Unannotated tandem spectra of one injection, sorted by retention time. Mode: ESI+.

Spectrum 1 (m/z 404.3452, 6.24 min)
peaks = [
    (69.035, 93),
    (81.039, 56),
    (83.053, 54),
    (95.055, 132),
    (96.014, 223),
    (107.057, 246),
    (109.072, 507),
    (121.075, 108),
    (123.089, 67),
    (135.090, 59),
    (149.108, 260),
    (152.082, 184),
    (154.099, 340),
    (163.126, 156),
    (166.100, 58),
    (220.152, 78),
    (222.169, 71),
    (232.152, 58),
    (234.169, 110),
    (246.168, 166),
    (248.185, 106),
    (260.186, 615),
    (261.188, 95),
    (262.202, 766),
    (263.204, 131),
    (274.202, 61),
    (290.236, 99),
    (302.235, 71),
    (304.252, 57),
    (315.219, 90),
    (316.255, 91),
    (374.334, 88),
    (386.333, 999),
    (387.336, 263),
    (388.340, 65),
    (404.344, 681)
]

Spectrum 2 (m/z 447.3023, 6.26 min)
peaks = [
    (88.081, 42),
    (95.053, 47),
    (101.042, 44),
    (104.042, 184),
    (121.073, 63),
    (123.018, 48),
    (124.018, 56),
    (132.074, 42),
    (137.032, 62),
    (140.040, 61),
    (161.112, 59),
    (165.030, 296),
    (173.072, 44),
    (206.061, 162),
    (212.029, 52),
    (229.187, 52),
    (252.072, 250),
    (253.086, 101),
    (254.052, 56),
    (254.066, 72),
    (305.233, 46),
    (335.204, 75),
    (339.215, 43),
    (358.297, 54),
    (402.329, 208),
    (403.332, 82),
    (409.303, 48),
    (415.145, 189),
    (416.145, 81),
    (427.308, 42),
    (431.281, 71),
    (444.301, 57),
    (445.249, 62),
    (445.293, 95),
    (445.323, 130),
    (447.299, 999)
]

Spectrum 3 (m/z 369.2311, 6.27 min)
peaks = [
    (73.013, 64),
    (88.081, 340),
    (90.027, 55),
    (178.029, 294),
    (179.088, 53),
    (209.058, 87),
    (321.189, 67),
    (339.210, 116),
    (367.165, 61),
    (369.231, 999)
]

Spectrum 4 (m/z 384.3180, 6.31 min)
peaks = [
    (79.022, 21),
    (81.038, 27),
    (83.054, 20),
    (95.055, 39),
    (103.025, 31),
    (105.041, 999),
    (106.044, 94),
    (109.073, 26),
    (122.069, 188),
    (148.051, 74),
    (190.101, 39),
    (204.117, 26),
    (218.135, 30),
    (232.153, 25),
    (384.318, 122)
]

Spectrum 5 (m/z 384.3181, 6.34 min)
peaks = [
    (69.036, 22),
    (79.023, 20),
    (81.038, 42),
    (83.056, 27),
    (93.037, 22),
    (95.057, 28),
    (97.071, 30),
    (105.041, 999),
    (106.044, 105),
    (109.073, 28),
    (122.070, 194),
    (123.089, 37),
    (148.049, 80),
    (190.102, 27),
    (196.040, 49),
    (204.123, 37),
    (232.153, 32),
    (384.317, 68)
]

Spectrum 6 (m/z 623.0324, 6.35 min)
peaks = [
    (289.929, 38),
    (331.942, 63),
    (393.961, 145),
    (413.970, 88),
    (415.967, 116),
    (455.985, 146),
    (457.979, 63),
    (475.991, 144),
    (477.985, 318),
    (540.004, 854),
    (541.008, 106),
    (558.013, 231),
    (559.016, 42),
    (623.032, 999)
]

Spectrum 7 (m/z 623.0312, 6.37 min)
peaks = [
    (289.929, 66),
    (331.943, 98),
    (351.949, 65),
    (353.946, 60),
    (391.965, 46),
    (393.963, 130),
    (413.971, 116),
    (415.965, 139),
    (455.985, 121),
    (475.989, 173),
    (477.984, 256),
    (540.004, 885),
    (541.005, 117),
    (558.017, 260),
    (623.031, 999)
]

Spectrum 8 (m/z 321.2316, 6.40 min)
peaks = [
    (95.054, 45),
    (107.057, 55),
    (109.035, 101),
    (110.036, 29),
    (111.052, 85),
    (119.062, 30),
    (121.073, 49),
    (123.053, 633),
    (124.055, 87),
    (133.074, 33),
    (135.053, 83),
    (137.070, 110),
    (139.086, 29),
    (147.098, 32),
    (149.071, 31),
    (161.109, 43),
    (163.126, 30),
    (165.104, 44),
    (179.122, 999),
    (180.126, 80),
    (181.131, 32),
    (187.126, 46),
    (193.138, 41),
    (261.208, 28),
    (265.165, 479),
    (266.166, 32),
    (279.181, 34),
    (282.297, 28),
    (303.217, 73),
    (321.233, 461)
]

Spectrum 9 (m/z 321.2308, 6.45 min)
peaks = [
    (81.035, 33),
    (83.055, 26),
    (93.039, 67),
    (95.056, 78),
    (97.034, 31),
    (105.041, 25),
    (107.057, 55),
    (109.035, 99),
    (109.074, 43),
    (119.058, 71),
    (121.038, 31),
    (121.074, 73),
    (123.054, 999),
    (123.091, 33),
    (124.057, 134),
    (125.067, 37),
    (133.076, 37),
    (135.053, 166),
    (137.072, 45),
    (145.076, 47),
    (149.072, 55),
    (149.110, 27),
    (161.109, 36),
    (177.109, 46),
    (179.121, 270),
    (180.126, 40),
    (187.131, 67),
    (229.142, 26),
    (247.157, 42),
    (265.166, 683),
    (266.170, 119),
    (267.169, 60),
    (279.181, 60),
    (303.216, 74),
    (319.168, 27),
    (321.231, 640)
]

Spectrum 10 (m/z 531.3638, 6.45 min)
peaks = [
    (83.055, 51),
    (88.080, 88),
    (105.041, 56),
    (107.058, 49),
    (110.077, 47),
    (123.055, 76),
    (130.041, 58),
    (173.077, 47),
    (179.051, 57),
    (214.100, 54),
    (298.166, 59),
    (300.181, 999),
    (301.186, 306),
    (423.303, 144),
    (424.310, 71),
    (425.320, 810),
    (426.323, 291),
    (528.314, 49),
    (528.386, 74),
    (529.355, 67),
    (529.407, 493),
    (531.364, 548)
]

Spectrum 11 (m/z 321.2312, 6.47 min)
peaks = [
    (79.021, 22),
    (81.037, 31),
    (93.039, 27),
    (95.057, 58),
    (97.071, 33),
    (107.056, 45),
    (109.036, 71),
    (119.057, 45),
    (121.036, 21),
    (121.074, 63),
    (123.053, 999),
    (124.058, 104),
    (125.070, 28),
    (133.075, 32),
    (135.055, 107),
    (137.070, 91),
    (139.086, 28),
    (145.075, 31),
    (147.091, 32),
    (149.071, 66),
    (159.092, 48),
    (163.086, 35),
    (179.121, 192),
    (205.143, 40),
    (247.153, 39),
    (261.205, 22),
    (265.165, 778),
    (266.170, 113),
    (267.170, 22),
    (279.182, 50),
    (303.219, 52),
    (321.231, 448)
]

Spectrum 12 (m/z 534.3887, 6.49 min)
peaks = [
    (80.916, 38),
    (95.054, 33),
    (105.042, 44),
    (122.072, 50),
    (130.040, 79),
    (200.132, 35),
    (251.164, 45),
    (255.104, 33),
    (270.168, 69),
    (271.102, 41),
    (271.179, 35),
    (281.126, 32),
    (282.267, 135),
    (298.166, 530),
    (299.172, 43),
    (300.181, 999),
    (301.186, 262),
    (302.191, 33),
    (313.151, 30),
    (369.257, 36),
    (393.317, 45),
    (423.304, 289),
    (424.310, 226),
    (425.319, 791),
    (426.326, 346),
    (427.324, 64),
    (474.325, 35),
    (492.313, 45),
    (497.315, 123),
    (515.329, 34),
    (531.369, 96),
    (532.369, 250),
    (534.389, 734)
]

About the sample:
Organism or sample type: Clitocybula atrialba
Mass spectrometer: impact HD
Material: mushroom fruiting body tissue
Extract: methanol
Setting: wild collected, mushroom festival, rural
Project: Mount Pisgah Mushrooms 2019 Samples
MassIVE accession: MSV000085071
